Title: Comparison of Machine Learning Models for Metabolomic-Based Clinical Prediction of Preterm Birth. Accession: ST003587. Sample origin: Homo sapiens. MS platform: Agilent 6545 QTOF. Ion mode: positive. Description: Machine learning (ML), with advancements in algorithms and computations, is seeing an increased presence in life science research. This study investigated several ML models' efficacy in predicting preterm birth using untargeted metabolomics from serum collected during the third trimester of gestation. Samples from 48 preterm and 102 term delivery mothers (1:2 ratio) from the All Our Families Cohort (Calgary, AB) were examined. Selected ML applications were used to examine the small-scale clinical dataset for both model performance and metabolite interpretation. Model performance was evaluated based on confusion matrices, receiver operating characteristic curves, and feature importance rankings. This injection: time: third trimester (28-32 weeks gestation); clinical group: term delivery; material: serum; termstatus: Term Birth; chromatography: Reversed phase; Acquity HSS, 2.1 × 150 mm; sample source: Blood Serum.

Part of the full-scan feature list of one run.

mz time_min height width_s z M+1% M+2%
327.228 11.64 4.3e2 8 - - -
511.334 11.65 4.9e2 14 - - -
250.177 11.65 2.9e2 8 - - -
425.214 11.65 9.1e2 4 - - -
70.012 11.68 2.5e2 3 - - -
133.930 11.69 3.1e2 3 - - -
311.146 11.69 3.0e2 19 - - -
311.218 11.70 5.7e2 5 - - -
493.276 11.73 3.2e2 2 - - -
139.987 11.73 3.0e2 4 - - -
584.381 11.73 2.9e2 6 - - -
140.068 11.74 3.0e2 4 - - -
80.940 11.75 4.2e2 35 - - -
341.265 11.77 9.4e2 5 - - -
332.279 11.77 4.5e2 4 - - -
385.292 11.77 3.7e2 4 - - -
199.170 11.78 4.9e2 3 - - -
145.955 11.78 3.1e2 6 - - -
90.976 11.78 2.5e2 5 - - -
240.233 11.78 2.5e2 5 - - -
489.321 11.79 3.6e2 7 - - -
162.906 11.82 2.6e2 6 - - -
92.503 11.83 3.3e2 3 - - -
496.328 11.83 3.0e2 5 - - -
119.125 11.83 3.0e2 5 - - -
145.985 11.84 4.9e2 57 - - -
140.068 11.84 4.6e2 3 - - -
78.999 11.85 4.0e2 13 - - -
254.247 11.88 2.8e2 6 - - -
92.503 11.89 3.3e2 4 - - -
566.622 11.92 6.2e2 8 - - -
335.151 11.93 6.4e2 4 - - -
81.520 11.93 3.8e2 6 - - -
466.533 11.94 8.9e2 6 - - -
399.308 11.97 2.8e2 5 - - -
378.357 11.98 3.4e2 4 - - -
101.071 12.00 4.3e2 32 - - -
355.281 12.00 1.1e3 19 - - -
564.606 12.00 9.5e2 15 1 41 -
162.906 12.02 2.6e2 3 - - -
489.354 12.03 6.0e2 3 - - -
459.268 12.04 1.1e3 2 - - -
460.269 12.04 6.3e2 6 - - -
250.178 12.04 2.8e2 1 - - -
90.976 12.04 5.2e2 4 - - -
327.229 12.04 2.4e2 1 - - -
326.162 12.05 4.2e2 3 - - -
273.179 12.05 3.6e2 2 - - -
92.503 12.05 2.5e2 3 - - -
140.068 12.06 7.4e2 5 - - -
485.111 12.06 4.6e2 2 - - -
100.076 12.08 2.5e2 4 - - -
507.291 12.09 4.0e2 4 - - -
139.987 12.10 2.5e2 2 - - -
162.906 12.10 2.6e2 4 - - -
121.966 12.11 7.6e2 69 - - -
78.999 12.11 3.5e2 8 - - -
282.278 12.12 3.0e2 4 - - -
111.020 12.12 5.7e2 117 - - -
101.071 12.13 4.0e2 23 - - -
61.008 12.13 2.9e2 2 - - -
80.940 12.13 4.4e2 22 - - -
230.248 12.15 2.7e2 6 - - -
92.006 12.15 3.2e2 5 - - -
256.263 12.18 3.4e2 3 - - -
282.278 12.18 3.0e2 7 - - -
119.126 12.18 2.8e2 8 - - -
134.118 12.18 1.1e3 88 - - -
105.953 12.19 9.4e2 88 - - -
329.246 12.20 7.0e2 4 - - -
162.906 12.20 3.1e2 8 - - -
373.210 12.21 6.8e2 3 - - -
441.203 12.21 5.6e2 4 - - -
387.162 12.21 4.3e2 3 - - -
78.999 12.21 4.0e2 7 - - -
333.276 12.21 4.0e2 4 - - -
92.504 12.22 3.9e2 5 - - -
450.320 12.23 3.9e2 3 - - -
80.947 12.23 2.5e2 3 - - -
314.268 12.23 6.6e2 4 - - -
427.244 12.23 3.1e2 3 - - -
140.068 12.24 4.0e2 6 - - -
311.149 12.25 7.1e2 5 - - -
112.018 12.25 3.3e2 1 - - -
254.247 12.26 4.0e2 19 - - -
203.931 12.26 3.5e2 12 - - -
124.087 12.28 1.2e3 112 - - -
117.979 12.28 2.5e2 3 - - -
130.159 12.29 4.4e2 91 - - -
90.976 12.29 3.2e2 7 - - -
92.503 12.32 3.0e2 3 - - -
123.964 12.32 4.0e2 42 - - -
226.217 12.32 2.5e2 3 - - -
520.580 12.34 5.0e2 12 - - -
185.988 12.34 2.7e2 5 - - -
305.246 12.36 8.8e2 3 - - -
141.983 12.36 3.7e2 10 - - -
417.198 12.36 2.6e2 2 - - -
429.153 12.36 5.4e2 3 - - -
349.210 12.36 5.1e2 4 - - -
